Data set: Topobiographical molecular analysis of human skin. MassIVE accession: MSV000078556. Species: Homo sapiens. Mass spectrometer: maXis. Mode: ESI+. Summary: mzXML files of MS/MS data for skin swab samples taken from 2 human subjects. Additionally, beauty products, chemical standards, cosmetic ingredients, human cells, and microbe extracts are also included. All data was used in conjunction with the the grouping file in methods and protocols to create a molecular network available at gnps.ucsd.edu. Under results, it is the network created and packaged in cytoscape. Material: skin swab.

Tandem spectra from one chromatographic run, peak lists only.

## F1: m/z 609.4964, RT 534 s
strong (>30%): 606.468 606.968 607.471
medium (5-30%): 115.113 173.152 231.192 233.172 270.215 272.194 289.237 347.279 577.474 597.951 598.454 598.965 600.432 601.429 607.965

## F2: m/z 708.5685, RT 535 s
strong (>30%): 365.137 663.449
medium (5-30%): 327.078 366.138 367.141 383.141 384.144 439.201 440.206 495.264 496.275 552.327 664.452 706.622
weak (<5%): 251.043 328.088 363.174 677.520

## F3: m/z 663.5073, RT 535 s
strong (>30%): 251.046 327.076 383.140 439.204 551.328 607.392 608.397
medium (5-30%): 230.936 269.250 283.258 328.079 337.104 384.142 440.210 495.268 496.262 521.471 661.468

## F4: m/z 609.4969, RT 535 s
strong (>30%): 606.468 606.969 607.470
medium (5-30%): 115.113 117.090 173.154 231.194 272.197 295.227 298.742 330.248 597.955 598.456 598.955 600.430 600.935 601.429 607.968

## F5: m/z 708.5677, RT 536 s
strong (>30%): 365.135 383.143 439.202 663.453
medium (5-30%): 251.045 269.245 327.077 366.139 367.142 384.140 440.207 495.264 496.274 607.401 664.457 665.454 706.492 706.626

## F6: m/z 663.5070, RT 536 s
strong (>30%): 251.045 327.079 328.078 383.139 439.201 607.389
medium (5-30%): 193.140 269.246 307.109 347.293 384.146 411.361 440.214 495.263 551.332 562.424 608.393 609.388

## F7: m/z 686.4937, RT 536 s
strong (>30%): 129.072 147.118 151.042 206.141 217.078 269.727 272.205 285.969 290.716 322.246 327.226 350.691 366.128 499.802 517.379 604.422 665.463 682.567

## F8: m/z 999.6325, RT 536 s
strong (>30%): 337.104
medium (5-30%): 338.106 685.434 686.435
weak (<5%): 339.113

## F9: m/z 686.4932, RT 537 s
strong (>30%): 119.085 157.122 167.104 225.153 226.946 273.186 290.719 291.224 309.297 365.143 498.263 517.379 536.719 599.426 665.638 666.473 677.013 686.500

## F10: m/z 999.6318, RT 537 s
strong (>30%): 337.105
medium (5-30%): 338.107 685.436 686.431 687.429

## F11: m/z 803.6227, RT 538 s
strong (>30%): 141.113
medium (5-30%): 90.859 98.072 112.086 142.113 195.126 291.211 340.409 410.373 439.208 440.203 492.402 551.309 594.505 733.494 734.520 742.413 801.562

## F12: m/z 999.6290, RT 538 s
strong (>30%): 337.103
medium (5-30%): 338.107 339.112 685.434 686.438

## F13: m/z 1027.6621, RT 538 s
strong (>30%): 365.136
medium (5-30%): 366.140 367.143 439.207 685.437 686.436

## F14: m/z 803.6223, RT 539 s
strong (>30%): 141.113
medium (5-30%): 107.085 112.087 184.072 186.125 337.105 439.205 495.263 505.293 551.330 607.380 718.329 733.507 734.512 735.515 774.538 800.599 801.530

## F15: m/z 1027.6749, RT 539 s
strong (>30%): 365.136
medium (5-30%): 366.137 367.140 495.276 664.457 685.441 686.430
weak (<5%): 163.070 665.449 681.432

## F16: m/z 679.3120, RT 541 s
strong (>30%): 337.105 365.135 366.138 383.142 439.203 663.454
medium (5-30%): 251.048 283.267 327.079 328.081 338.106 384.143 440.204 495.265 664.457 665.464 676.608
weak (<5%): 496.269

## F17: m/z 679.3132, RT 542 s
strong (>30%): 337.105 365.137
medium (5-30%): 327.080 338.109 366.138 383.139 439.205 495.265 663.453 664.460
weak (<5%): 251.045 367.147 384.143

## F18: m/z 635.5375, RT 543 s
strong (>30%): 141.116 283.262 337.102 617.450 626.954 627.000 627.975 632.522 632.583 633.475 633.575
medium (5-30%): 118.094 337.195 337.224 411.280 487.341 495.871 618.451

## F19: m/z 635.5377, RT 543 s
strong (>30%): 173.149 261.133 283.264 626.973 627.473 627.982 632.573 633.460 633.539 633.589
medium (5-30%): 225.117 299.246 307.230 337.106 442.781 617.449 632.438 633.420

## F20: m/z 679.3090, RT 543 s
strong (>30%): 337.105 365.137
medium (5-30%): 283.264 338.108 366.140 383.139 439.204 663.450 664.453 676.610
weak (<5%): 327.078

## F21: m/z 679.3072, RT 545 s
strong (>30%): 337.105 365.136
medium (5-30%): 283.263 338.107 366.139 439.198 663.452 664.453 677.601
weak (<5%): 327.078 383.140

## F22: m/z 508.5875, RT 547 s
strong (>30%): 99.039 109.066 139.040 166.088 167.107 185.153 191.114 209.120 256.264 258.262 264.268 278.217 283.168 284.283 337.107 475.431 490.471 492.393

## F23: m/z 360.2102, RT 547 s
strong (>30%): 105.034 163.076
medium (5-30%): 164.078

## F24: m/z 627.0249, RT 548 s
strong (>30%): 115.112 117.092 173.154 175.134 231.196 625.127
medium (5-30%): 174.154 213.133 233.173 269.721 278.247 298.741 365.137 405.321 606.557 624.559 624.795 625.470

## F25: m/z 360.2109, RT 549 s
strong (>30%): 105.033 163.075
medium (5-30%): 164.078
weak (<5%): 107.966

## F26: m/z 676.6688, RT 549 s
strong (>30%): 337.105 365.135
medium (5-30%): 283.263 338.105 366.139

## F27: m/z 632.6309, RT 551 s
strong (>30%): 283.261 626.970 627.468
medium (5-30%): 95.088 173.154 211.091 231.197 255.235 282.248 284.265 306.906 328.259 338.101 600.916 627.971 629.937 630.466 630.563

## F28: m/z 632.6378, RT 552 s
strong (>30%): 231.196 283.263 433.348
medium (5-30%): 115.116 145.961 153.091 157.123 173.151 233.177 269.718 282.248 284.265 296.870 405.322 429.275 615.559 616.552 626.972

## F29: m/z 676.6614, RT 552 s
strong (>30%): 283.263 337.105 365.136
medium (5-30%): 338.108 366.140
weak (<5%): 663.440

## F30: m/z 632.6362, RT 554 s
strong (>30%): 283.263
medium (5-30%): 93.067 117.088 223.206 241.214 250.197 281.242 284.268 285.268 298.741 317.179 317.222 383.110 423.376 616.578 629.427 629.858 630.568
